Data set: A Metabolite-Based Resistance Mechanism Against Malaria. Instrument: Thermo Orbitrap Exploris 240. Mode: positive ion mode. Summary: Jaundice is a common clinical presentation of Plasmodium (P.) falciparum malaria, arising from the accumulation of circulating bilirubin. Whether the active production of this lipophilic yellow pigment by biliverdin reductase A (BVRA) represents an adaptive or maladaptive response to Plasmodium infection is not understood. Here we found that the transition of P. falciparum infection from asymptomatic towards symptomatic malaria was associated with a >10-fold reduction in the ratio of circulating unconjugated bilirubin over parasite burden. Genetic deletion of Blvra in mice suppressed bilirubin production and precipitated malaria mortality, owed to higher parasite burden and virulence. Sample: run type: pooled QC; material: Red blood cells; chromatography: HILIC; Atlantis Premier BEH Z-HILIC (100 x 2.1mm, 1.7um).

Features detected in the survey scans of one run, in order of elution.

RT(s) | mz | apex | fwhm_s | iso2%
418 | 184.9853 | 3.5e5 | 13 | -
419 | 241.1477 | 8.1e4 | 13 | -
420 | 204.1339 | 3.6e5 | 12 | -
420 | 204.1035 | 7.2e4 | 7 | -
421 | 130.1588 | 2.9e5 | 9 | -
421 | 241.1468 | 1.0e5 | 37 | -
421 | 362.2282 | 7.8e4 | 6 | -
421 | 194.1384 | 4.8e5 | 15 | 4
421 | 225.1207 | 1.8e5 | 7 | -
421 | 185.1282 | 1.7e5 | 6 | -
421 | 106.0861 | 1.3e5 | 20 | -
421 | 221.0918 | 1.2e5 | 13 | -
421 | 100.0755 | 9.4e4 | 6 | -
421 | 243.1583 | 6.8e4 | 59 | -
421 | 184.1330 | 6.6e4 | 13 | -
422 | 83.0602 | 1.9e5 | 20 | -
422 | 241.0946 | 1.1e5 | 6 | -
422 | 241.1625 | 9.3e4 | 45 | -
423 | 203.2227 | 2.9e5 | 19 | -
423 | 74.0784 | 2.4e5 | 4 | -
423 | 146.0810 | 2.3e5 | 5 | -
423 | 120.0838 | 1.6e5 | 4 | -
423 | 174.1150 | 9.5e4 | 4 | -
424 | 175.1438 | 3.8e5 | 10 | -
424 | 130.1588 | 3.2e5 | 10 | -
424 | 174.1163 | 7.3e4 | 7 | -
425 | 200.1279 | 6.0e5 | 13 | -
425 | 74.0956 | 1.8e5 | 5 | -
426 | 225.1264 | 7.3e4 | 39 | -
427 | 146.0810 | 2.9e5 | 6 | -
427 | 237.0868 | 1.3e5 | 11 | -
427 | 212.0681 | 6.5e4 | 7 | -
428 | 120.0838 | 3.6e5 | 7 | -
428 | 158.0922 | 2.4e5 | 8 | -
428 | 117.0674 | 1.9e5 | 7 | -
428 | 278.1165 | 1.4e5 | 9 | -
428 | 196.0941 | 1.2e5 | 7 | -
428 | 731.2390 | 1.2e5 | 7 | -
428 | 283.1319 | 1.1e5 | 7 | -
428 | 287.0533 | 7.3e4 | 8 | -
428 | 174.1075 | 7.0e4 | 9 | -
429 | 74.0784 | 4.9e5 | 7 | -
429 | 255.0973 | 2.9e5 | 10 | -
429 | 170.9696 | 2.8e5 | 6 | -
429 | 160.0343 | 2.0e5 | 6 | -
429 | 186.9435 | 1.4e5 | 7 | -
429 | 309.0351 | 6.8e4 | 8 | -
430 | 146.1650 | 6.1e5 | 8 | -
430 | 203.2227 | 4.8e5 | 7 | -
430 | 176.0082 | 1.0e5 | 9 | -
430 | 294.1545 | 8.1e4 | 19 | -
432 | 601.3182 | 1.0e5 | 6 | -
433 | 163.1156 | 1.6e5 | 4 | -
433 | 260.9928 | 7.2e4 | 6 | -
434 | 113.1072 | 4.5e5 | 24 | -
434 | 188.1279 | 3.5e5 | 23 | -
434 | 100.1119 | 1.6e5 | 95 | -
434 | 388.3166 | 6.5e4 | 7 | -
435 | 194.1173 | 4.5e5 | 30 | -
436 | 470.8109 | 3.7e5 | 4 | -
436 | 303.8833 | 2.4e5 | 4 | -
436 | 511.8374 | 2.2e5 | 4 | -
436 | 535.8374 | 1.7e5 | 3 | -
436 | 492.8156 | 1.5e5 | 4 | -
436 | 512.8216 | 1.3e5 | 6 | -
436 | 114.0912 | 1.3e5 | 34 | -
436 | 487.8376 | 1.1e5 | 6 | -
436 | 453.7836 | 1.0e5 | 6 | -
436 | 468.8155 | 7.6e4 | 5 | -
437 | 170.1173 | 2.7e5 | 9 | -
437 | 64.0157 | 2.2e5 | 34 | -
437 | 182.1649 | 1.3e5 | 24 | -
437 | 393.3385 | 1.0e5 | 5 | -
437 | 488.8216 | 9.2e4 | 4 | -
437 | 273.1383 | 9.1e4 | 5 | -
437 | 157.1334 | 7.2e4 | 24 | -
437 | 116.1068 | 7.1e4 | 21 | -
438 | 115.1227 | 3.6e5 | 4 | -
438 | 139.1228 | 3.5e5 | 31 | -
438 | 72.0807 | 2.9e5 | 9 | -
438 | 184.1805 | 2.0e5 | 13 | -
438 | 375.3212 | 1.2e5 | 12 | -
438 | 143.1541 | 1.1e5 | 22 | -
439 | 130.1588 | 3.5e5 | 10 | -
439 | 88.0755 | 3.0e5 | 6 | -
439 | 86.9084 | 1.5e5 | 3 | -
440 | 162.1074 | 2.0e5 | 5 | -
440 | 284.2064 | 1.1e5 | 33 | -
441 | 194.1173 | 5.4e5 | 6 | -
441 | 79.0210 | 1.5e5 | 5 | -
441 | 162.1060 | 1.1e5 | 5 | -
442 | 184.0941 | 3.4e5 | 7 | -
442 | 255.0973 | 3.1e5 | 6 | -
442 | 162.1166 | 2.6e5 | 7 | 97
442 | 163.1094 | 1.6e5 | 7 | -
442 | 240.1803 | 1.3e5 | 18 | -
442 | 217.1043 | 9.4e4 | 18 | -
442 | 210.1963 | 7.7e4 | 40 | -
443 | 162.1148 | 5.2e5 | 5 | -
443 | 162.1173 | 2.1e5 | 4 | -
